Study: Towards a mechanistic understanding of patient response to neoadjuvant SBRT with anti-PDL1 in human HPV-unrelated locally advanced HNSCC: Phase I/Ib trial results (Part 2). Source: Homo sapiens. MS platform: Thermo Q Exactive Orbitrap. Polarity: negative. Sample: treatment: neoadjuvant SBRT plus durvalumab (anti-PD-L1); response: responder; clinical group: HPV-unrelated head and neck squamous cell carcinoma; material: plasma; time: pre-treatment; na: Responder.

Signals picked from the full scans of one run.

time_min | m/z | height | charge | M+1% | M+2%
0.55 | 219.011 | 5.6e5 | - | - | -
0.55 | 229.958 | 2.8e5 | - | - | -
0.55 | 438.966 | 1.4e6 | - | - | -
0.55 | 439.964 | 1.3e6 | - | - | -
0.55 | 293.942 | 7.7e5 | - | - | -
0.55 | 440.961 | 5.3e5 | - | - | -
0.55 | 290.944 | 3.8e5 | - | - | -
0.55 | 231.457 | 3.3e5 | 2 | 16 | -
0.55 | 184.954 | 2.9e5 | - | - | -
0.57 | 100.998 | 7.2e5 | - | - | -
0.58 | 202.998 | 1.7e6 | 2 | 13 | -
0.58 | 307.958 | 9.6e5 | - | - | -
0.58 | 203.947 | 4.5e5 | - | - | -
0.58 | 407.004 | 4.3e5 | - | - | -
0.58 | 190.799 | 3.7e5 | - | - | -
0.58 | 232.988 | 3.2e5 | - | - | -
0.59 | 243.931 | 4.9e5 | - | - | -
0.60 | 217.475 | 4.2e6 | 2 | 15 | -
0.60 | 630.993 | 3.1e6 | - | - | -
0.60 | 435.958 | 2.8e6 | 1 | 21 | -
0.60 | 405.028 | 2.5e6 | 1 | 12 | -
0.60 | 391.032 | 2.1e6 | 1 | 14 | -
0.60 | 631.992 | 2.0e6 | - | - | -
0.60 | 238.833 | 1.6e6 | - | - | -
0.60 | 632.989 | 1.4e6 | 1 | 23 | -
0.60 | 202.948 | 1.3e6 | - | - | -
0.60 | 199.941 | 9.4e5 | - | - | -
0.60 | 207.014 | 7.9e5 | - | - | -
0.60 | 536.933 | 7.9e5 | 1 | 46 | 55
0.60 | 194.926 | 7.1e5 | - | - | -
0.60 | 390.036 | 7.0e5 | - | - | -
0.60 | 191.239 | 6.6e5 | - | - | -
0.60 | 308.956 | 6.0e5 | - | - | -
0.60 | 383.047 | 6.0e5 | - | - | -
0.60 | 261.942 | 5.0e5 | - | - | -
0.60 | 73.028 | 4.8e5 | - | - | -
0.60 | 310.969 | 4.7e5 | - | - | -
0.60 | 244.938 | 4.6e5 | - | - | -
0.60 | 627.984 | 4.5e5 | - | - | -
0.60 | 628.992 | 4.1e5 | - | - | -
0.60 | 206.860 | 4.0e5 | - | - | -
0.60 | 294.940 | 3.8e5 | - | - | -
0.60 | 348.001 | 3.7e5 | - | - | -
0.60 | 406.992 | 3.1e5 | - | - | -
0.60 | 247.937 | 3.1e5 | - | - | -
0.60 | 341.898 | 2.9e5 | - | - | -
0.60 | 533.924 | 2.8e5 | - | - | -
0.60 | 191.296 | 2.8e5 | - | - | -
0.60 | 190.742 | 2.7e5 | - | - | -
0.60 | 155.950 | 2.6e5 | - | - | -
0.60 | 191.019 | 1.4e9 | 1 | 7 | 1
0.60 | 96.959 | 1.2e7 | - | - | -
0.60 | 112.936 | 7.2e6 | - | - | -
0.60 | 85.028 | 5.6e6 | 1 | 3 | -
0.60 | 147.029 | 5.5e6 | 1 | 5 | -
0.60 | 84.020 | 2.4e6 | - | - | -
0.60 | 306.960 | 1.3e6 | - | - | -
0.60 | 154.997 | 1.1e6 | - | - | -
0.60 | 130.997 | 8.4e5 | - | - | -
0.60 | 101.023 | 8.1e5 | - | - | -
0.60 | 114.932 | 8.0e5 | - | - | -
0.60 | 98.954 | 4.7e5 | - | - | -
0.60 | 175.952 | 2.5e5 | - | - | -
0.61 | 111.007 | 4.8e7 | 1 | 5 | 1
0.61 | 173.008 | 2.4e7 | 1 | 6 | 1
0.61 | 87.007 | 2.0e7 | 1 | 3 | 1
0.61 | 129.018 | 1.2e7 | 1 | 5 | 1
0.61 | 613.020 | 4.7e6 | 1 | 21 | 6
0.61 | 95.005 | 2.2e6 | - | - | -
0.61 | 246.939 | 1.5e6 | - | - | -
0.61 | 133.013 | 1.4e6 | - | - | -
0.61 | 128.010 | 1.4e6 | - | - | -
0.61 | 292.945 | 1.1e6 | - | - | -
0.61 | 145.013 | 8.1e5 | - | - | -
0.61 | 190.801 | 6.5e5 | - | - | -
0.61 | 230.030 | 4.9e5 | - | - | -
0.61 | 204.944 | 4.4e5 | - | - | -
0.61 | 304.964 | 3.1e5 | - | - | -
0.61 | 288.987 | 5.9e6 | 1 | 9 | -
0.61 | 597.043 | 2.8e6 | 1 | 38 | 24
0.61 | 258.994 | 2.4e6 | - | - | -
0.61 | 205.035 | 1.5e6 | - | - | -
0.61 | 246.977 | 1.4e6 | - | - | -
0.61 | 209.993 | 1.2e6 | - | - | -
0.61 | 154.983 | 1.1e6 | - | - | -
0.61 | 126.987 | 7.6e5 | - | - | -
0.61 | 191.236 | 4.4e5 | - | - | -
0.62 | 274.972 | 5.2e6 | 1 | 8 | -
0.62 | 168.998 | 3.4e6 | 1 | 10 | 15
0.62 | 420.993 | 3.3e6 | - | - | -
0.62 | 273.010 | 3.1e6 | 1 | 17 | 12
0.62 | 405.016 | 2.1e6 | 1 | 30 | -
0.62 | 184.976 | 2.0e6 | - | - | -
0.62 | 170.960 | 1.0e6 | - | - | -
0.62 | 212.989 | 7.0e5 | - | - | -
0.62 | 230.982 | 6.4e5 | - | - | -
0.62 | 228.966 | 5.9e5 | - | - | -
0.62 | 244.998 | 5.1e5 | - | - | -
0.62 | 142.965 | 4.4e5 | - | - | -
0.62 | 202.987 | 4.2e5 | - | - | -
